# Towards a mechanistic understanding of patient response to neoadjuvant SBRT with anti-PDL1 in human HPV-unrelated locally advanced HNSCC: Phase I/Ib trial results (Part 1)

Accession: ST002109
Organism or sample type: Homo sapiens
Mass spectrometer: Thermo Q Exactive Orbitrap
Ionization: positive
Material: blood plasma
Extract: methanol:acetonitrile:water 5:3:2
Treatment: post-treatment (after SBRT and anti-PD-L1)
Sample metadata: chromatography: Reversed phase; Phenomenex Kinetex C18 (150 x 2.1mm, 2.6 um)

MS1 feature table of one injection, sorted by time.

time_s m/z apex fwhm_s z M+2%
156 82.639 1.7e4 5 - -
156 840.523 1.0e4 5 - -
156 115.070 9.4e3 21 - -
156 170.096 8.6e3 2 - -
156 268.263 7.9e3 2 - -
156 542.321 7.6e3 8 - -
156 82.946 3.1e4 11 - -
156 874.514 2.6e4 2 - -
156 130.159 1.5e4 10 - -
156 129.139 1.2e4 5 - -
156 795.571 1.2e4 14 - -
156 797.585 1.2e4 8 - -
156 380.337 1.1e4 4 - -
156 236.998 1.0e4 4 - -
156 468.389 1.0e4 5 - -
156 831.568 9.4e3 4 - -
156 669.174 8.9e3 8 - -
156 169.145 8.3e3 3 - -
156 744.552 8.0e3 2 - -
156 132.003 7.8e3 4 - -
156 810.594 2.7e4 10 - -
156 85.068 1.5e4 5 - -
156 153.066 1.3e4 26 - -
156 86.084 1.1e4 5 - -
156 192.088 8.6e3 11 - -
156 838.508 8.4e3 2 - -
156 154.134 7.8e3 2 - -
156 705.580 7.8e3 9 - -
156 736.574 7.7e3 2 - -
156 230.103 7.1e3 12 - -
157 184.073 3.2e4 7 - -
157 811.667 1.2e4 12 - -
157 113.060 5.5e4 3 - -
157 228.232 9.9e3 27 - -
157 118.065 9.3e3 13 - -
158 241.074 1.1e4 18 - -
158 83.040 2.1e4 10 - -
158 254.248 1.2e4 14 - -
158 121.059 9.2e3 24 - -
158 226.216 7.4e3 6 - -
158 123.055 1.4e5 24 - -
158 83.082 1.4e4 2 - -
158 166.086 1.2e4 11 - -
158 162.066 1.1e4 22 - -
158 424.363 1.1e4 4 - -
158 161.078 1.0e4 5 - -
158 356.069 9.6e3 9 - -
158 129.102 9.1e3 8 - -
158 158.964 9.1e3 10 - -
158 82.042 8.3e3 9 - -
158 390.112 7.7e3 5 - -
158 85.053 6.9e3 4 - -
159 113.060 5.2e4 6 - -
159 86.037 1.0e4 3 - -
159 114.043 9.9e3 16 - -
159 79.042 9.3e3 5 - -
159 150.077 8.7e3 8 - -
159 140.034 7.7e3 2 - -
159 151.087 7.4e3 4 - -
159 162.077 7.1e3 4 - -
159 182.081 7.1e3 7 - -
159 595.156 1.4e4 32 - -
159 119.082 1.2e4 3 - -
159 192.124 1.1e4 8 - -
159 257.114 9.7e3 10 - -
159 103.087 9.0e3 9 - -
159 115.076 9.0e3 3 - -
159 145.097 8.9e3 5 - -
159 109.059 8.6e3 10 - -
159 391.284 7.2e3 4 - -
160 744.552 7.4e3 3 - -
160 184.957 9.6e3 24 - -
160 127.062 8.6e3 7 - -
160 824.552 8.3e3 3 - -
160 145.985 8.3e3 3 - -
160 87.045 8.6e3 3 - -
160 121.051 7.2e3 5 - -
161 204.124 9.6e3 11 - -
161 102.068 9.5e3 8 - -
162 170.096 7.2e3 2 - -
162 180.113 6.9e3 4 - -
162 104.107 3.7e5 4 - -
162 83.082 2.1e4 3 - -
162 70.030 1.1e4 11 - -
162 125.035 7.3e3 4 - -
163 179.056 8.6e3 2 - -
163 112.087 1.1e5 20 - -
163 83.040 2.4e4 8 - -
163 200.201 1.1e4 4 - -
163 216.124 1.0e4 3 - -
163 134.045 9.4e3 7 - -
163 127.074 8.9e3 8 - -
163 137.065 8.7e3 4 - -
163 140.036 8.5e3 4 - -
163 86.084 8.1e3 4 - -
163 809.586 8.9e4 3 - -
163 554.175 8.4e4 3 1 34
163 520.339 4.8e4 3 - -
163 394.352 3.9e4 4 - -
163 482.405 3.6e4 4 - -
163 805.554 3.6e4 10 - -
163 796.581 3.0e4 6 - -
163 438.379 3.0e4 4 - -
163 350.326 2.6e4 4 - -
163 526.431 2.1e4 4 - -
163 399.308 2.1e4 4 - -
163 828.550 2.0e4 11 - -
163 771.571 1.9e4 16 - -
163 570.457 1.8e4 4 - -
163 830.564 1.7e4 12 - -
163 546.353 1.7e4 3 - -
163 443.334 1.6e4 7 - -
163 355.282 1.5e4 10 - -
163 333.299 1.4e4 4 - -
163 227.154 1.3e4 25 - -
163 538.149 1.3e4 9 - -
163 785.651 1.2e4 12 - -
163 169.108 1.2e4 21 - -
163 248.059 1.1e4 17 - -
163 736.574 1.0e4 5 - -
163 121.975 1.0e4 26 - -
163 153.139 1.0e4 6 - -
163 281.165 9.9e3 5 - -
163 675.543 8.6e3 4 - -
163 377.326 8.6e3 4 - -
163 669.175 8.3e3 6 - -
163 206.058 7.7e3 2 - -
164 145.097 1.2e4 4 - -
164 151.050 7.5e3 3 - -
164 154.093 7.4e3 6 - -
164 120.056 1.2e5 12 - -
164 167.081 7.8e3 8 - -
164 111.045 7.4e3 4 - -
164 281.247 1.5e4 4 - -
164 203.092 1.0e4 8 - -
164 281.052 1.0e4 4 - -
165 197.067 7.3e3 5 - -
166 223.988 1.5e4 22 - -
166 542.321 1.2e4 9 - -
166 749.588 3.1e4 7 - -
166 834.599 2.5e4 5 1 -
166 789.614 2.0e4 31 - -
166 763.594 1.8e4 8 - -
166 811.666 1.4e4 11 - -
166 254.248 1.4e4 11 - -
166 705.581 1.3e4 7 - -
166 136.076 1.3e4 13 - -
166 776.606 1.2e4 10 - -
166 111.021 1.1e4 6 - -
166 106.040 1.1e4 5 - -
166 85.053 1.0e4 6 - -
166 630.192 9.7e3 8 - -
166 178.097 8.8e3 16 - -
166 832.581 7.6e3 3 - -
167 798.539 1.6e4 9 - -
167 766.572 1.4e4 20 - -
167 521.343 1.4e4 18 - -
167 796.523 1.2e4 5 - -
167 145.985 1.1e4 16 - -
167 139.123 9.2e3 5 - -
167 314.069 8.6e3 4 - -
167 86.037 1.1e4 11 - -
167 137.107 8.6e3 4 - -
168 269.226 9.4e4 2 1 -
168 125.059 8.8e3 6 - -
168 80.949 6.9e4 33 - -
168 90.977 4.0e4 29 - -
168 82.639 3.6e4 7 - -
168 83.486 3.4e4 5 - -
168 139.158 1.6e4 4 - -
168 141.015 1.6e4 4 - -
168 341.006 1.4e4 20 - -
168 797.586 1.2e4 9 - -
168 785.650 1.1e4 4 - -
168 169.145 1.1e4 9 - -
168 769.556 8.7e3 4 - -
169 104.107 3.8e5 3 - -
169 96.922 1.3e4 19 - -
169 281.165 8.1e3 4 - -
169 83.081 2.3e4 16 - -
169 733.556 1.3e4 10 - -
169 136.112 1.1e4 22 - -
169 115.076 9.8e3 7 - -
169 72.058 8.8e3 5 - -
169 167.081 7.1e3 4 - -
169 173.078 1.7e4 26 - -
169 119.082 1.3e4 8 - -
169 89.507 1.0e4 4 - -
169 130.098 9.2e3 9 - -
169 180.124 8.2e3 4 - -
169 112.059 7.0e3 4 - -
170 86.084 1.1e4 7 - -
170 155.118 9.6e3 14 - -
170 113.060 4.4e4 9 - -
171 115.070 8.4e3 5 - -
171 794.566 7.3e3 2 - -
171 226.216 9.2e3 7 - -
171 174.128 7.7e3 3 - -
171 147.079 1.2e4 13 - -
171 269.211 1.1e4 15 - -
171 166.086 7.4e3 3 - -
172 478.293 1.4e4 9 - -
172 112.095 1.2e4 7 - -
172 103.087 1.1e4 5 - -
172 129.102 1.1e4 4 - -
172 631.802 1.1e4 7 - -
172 131.533 1.0e4 8 - -
172 154.134 8.5e3 9 - -
172 146.060 7.7e3 4 - -
172 143.045 1.2e4 15 - -
172 109.102 9.7e3 10 - -
172 168.065 9.6e3 8 - -
173 146.117 6.1e4 2 - -
173 94.066 3.5e4 2 - -
173 108.081 2.6e4 2 - -
173 122.925 2.2e4 5 - -
173 112.896 2.1e4 5 - -
173 96.922 1.6e4 9 - -
173 100.113 1.3e4 6 - -
173 124.076 1.2e4 2 - -
173 136.112 1.0e4 2 - -
173 612.167 1.0e4 2 - -
173 148.074 8.6e3 5 - -
174 268.263 1.1e4 12 - -
174 240.232 1.0e4 6 - -
174 538.150 1.0e4 7 - -
174 158.118 8.5e3 3 - -
174 85.061 1.1e4 3 - -
175 256.263 1.6e4 5 - -
175 150.128 1.4e4 17 - -
175 151.087 1.0e4 6 - -
175 115.095 1.0e4 18 - -
175 94.041 9.6e3 2 - -
175 112.063 1.2e5 17 - -
175 813.682 1.5e4 3 - -
175 158.081 1.2e4 43 - -
175 465.128 1.2e4 8 - -
175 113.091 1.2e4 6 - -
175 102.068 9.8e3 13 - -
175 828.549 9.0e3 2 - -
175 166.080 8.2e3 2 - -
175 201.101 7.2e3 3 - -
175 147.079 1.7e4 5 - -
175 135.075 9.3e3 4 - -
175 170.096 8.3e3 8 - -
175 205.086 8.3e3 3 - -
175 148.051 8.1e3 2 - -
176 282.279 1.9e4 3 - -
176 141.015 1.1e4 2 - -
176 114.079 1.1e4 24 - -
176 97.053 1.1e4 4 - -
176 140.036 9.9e3 9 - -
176 156.065 9.2e3 8 - -
177 113.060 5.3e4 4 - -
177 73.049 1.4e4 17 - -
177 136.076 1.2e4 4 - -
177 150.086 1.0e4 7 - -
177 139.157 1.0e4 2 - -
177 115.039 8.4e3 4 - -
177 269.211 1.2e4 4 - -
177 241.074 1.1e4 8 - -
177 180.113 1.0e4 3 - -
177 669.175 1.0e4 10 - -
177 157.097 6.5e3 4 - -
177 281.051 1.2e4 6 - -
177 243.099 1.1e4 4 - -
177 167.081 8.3e3 5 - -
177 121.040 8.0e3 11 - -
178 356.069 1.1e4 3 - -
178 238.130 1.8e5 44 - -
178 85.053 1.5e4 10 - -
178 151.070 1.3e4 9 - -
178 228.232 1.3e4 18 - -
178 215.104 1.2e4 9 - -
178 222.098 1.2e4 11 - -
178 170.081 1.1e4 7 - -
178 241.119 1.1e4 8 - -
178 86.037 1.1e4 4 - -
178 538.149 1.0e4 2 - -
178 123.069 9.9e3 14 - -
179 75.101 1.6e4 35 - -
179 150.077 1.0e4 9 - -
179 145.097 9.7e3 4 - -
179 297.242 9.4e3 14 - -
180 127.106 1.1e4 5 - -
180 158.081 1.1e4 4 - -
180 133.076 8.3e3 8 - -
180 408.308 2.8e4 2 - -
180 245.114 1.3e4 7 - -
180 108.064 1.2e4 3 - -
180 166.086 1.1e4 9 - -
180 125.035 1.1e4 14 - -
180 154.093 9.8e3 9 - -
180 226.180 6.3e4 2 - -
180 113.060 4.8e4 2 - -
180 209.153 2.9e4 2 - -
180 164.094 1.8e4 8 - -
180 173.132 1.8e4 3 - -
180 176.101 1.1e4 16 - -
180 160.087 1.0e4 11 - -
181 83.487 2.7e4 3 - -
181 162.077 1.5e4 10 - -
181 115.076 1.0e4 9 - -
181 165.983 2.1e4 3 - -
181 83.041 1.4e4 3 - -
182 554.175 2.6e4 7 1 -
182 757.554 1.3e4 7 - -
182 830.565 1.3e4 3 - -
182 725.555 1.2e4 4 - -
182 281.165 1.2e4 5 - -
182 139.123 1.1e4 4 - -
182 809.586 6.5e4 3 - -
182 83.081 2.4e4 6 - -
182 156.065 1.1e4 5 - -
182 81.018 1.0e4 5 - -
182 774.600 6.5e4 2 - -
182 146.117 6.2e4 2 - -
182 369.351 5.8e4 4 - -
182 536.165 3.9e4 4 1 -
182 770.566 2.8e4 3 - -
182 194.140 1.7e4 6 - -
182 169.145 1.7e4 5 - -
182 227.154 1.5e4 2 - -
182 100.113 1.5e4 3 - -
182 150.128 1.3e4 3 - -
182 797.585 1.2e4 4 - -
182 315.093 1.1e4 6 - -
182 111.021 8.5e3 3 - -
183 113.060 5.2e4 3 - -
183 155.129 4.0e4 2 - -
183 611.167 2.4e4 3 - -
183 161.078 1.9e4 13 - -
183 132.066 1.7e4 26 - -
183 241.074 1.7e4 5 - -
183 118.065 1.5e4 16 - -
183 107.048 1.4e4 14 - -
183 115.095 1.3e4 7 - -
183 85.061 1.2e4 2 - -
183 92.038 1.2e4 3 - -
183 224.067 1.2e4 16 - -
183 86.084 1.2e4 5 - -
183 201.096 1.1e4 3 - -
183 110.080 1.1e4 4 - -
183 151.087 1.1e4 4 - -
183 170.096 1.1e4 9 - -
183 156.102 1.1e4 4 - -
183 221.103 9.0e3 2 - -
183 99.044 1.0e4 3 - -
183 283.263 3.5e4 12 - -
183 370.355 1.8e4 7 - -
183 431.384 1.1e4 2 - -
183 269.107 1.1e4 30 - -
183 299.079 1.1e4 10 - -
184 116.053 1.2e4 5 - -
184 148.050 1.1e4 4 - -
184 112.059 1.0e4 5 - -
184 182.081 9.4e3 3 - -
184 228.196 5.9e4 4 - -
184 244.190 4.2e4 2 - -
184 86.037 2.0e4 13 - -
184 153.066 1.7e4 20 - -
184 254.247 1.2e4 3 - -
184 72.058 1.2e4 3 - -
185 125.059 1.4e4 9 - -
185 157.080 1.1e4 4 - -
185 177.109 9.1e3 2 - -
185 154.093 1.3e4 7 - -
185 465.127 8.8e3 5 - -
185 196.119 1.6e4 20 - -
185 99.069 8.8e3 4 - -
186 203.112 1.2e4 6 - -
186 95.057 9.8e3 2 - -
186 81.054 1.1e4 6 - -
187 186.131 1.5e4 5 - -
187 281.051 1.4e4 5 - -
187 169.145 1.1e4 4 - -
187 108.081 2.7e4 8 - -
187 86.072 1.7e4 15 - -
187 123.043 1.7e4 11 - -
187 145.985 1.2e4 2 - -
187 83.486 3.4e4 4 - -
187 200.201 1.6e4 3 - -
188 178.991 2.1e4 3 - -
188 164.094 1.0e4 3 - -
188 213.088 9.6e3 2 - -
188 628.194 5.7e4 3 1 51
188 72.058 1.2e4 3 - -
188 91.051 1.1e4 2 - -
188 247.096 1.0e4 3 - -
189 82.639 5.1e4 6 - -
189 83.487 5.1e4 2 - -
189 199.988 2.7e4 5 - -
189 176.082 1.5e4 5 - -
189 356.070 1.3e4 3 - -
189 231.135 1.3e4 2 - -
189 201.096 1.2e4 3 - -
189 140.036 1.2e4 4 - -
189 142.050 1.6e4 16 - -
189 224.067 1.3e4 5 - -
189 115.039 1.1e4 3 - -
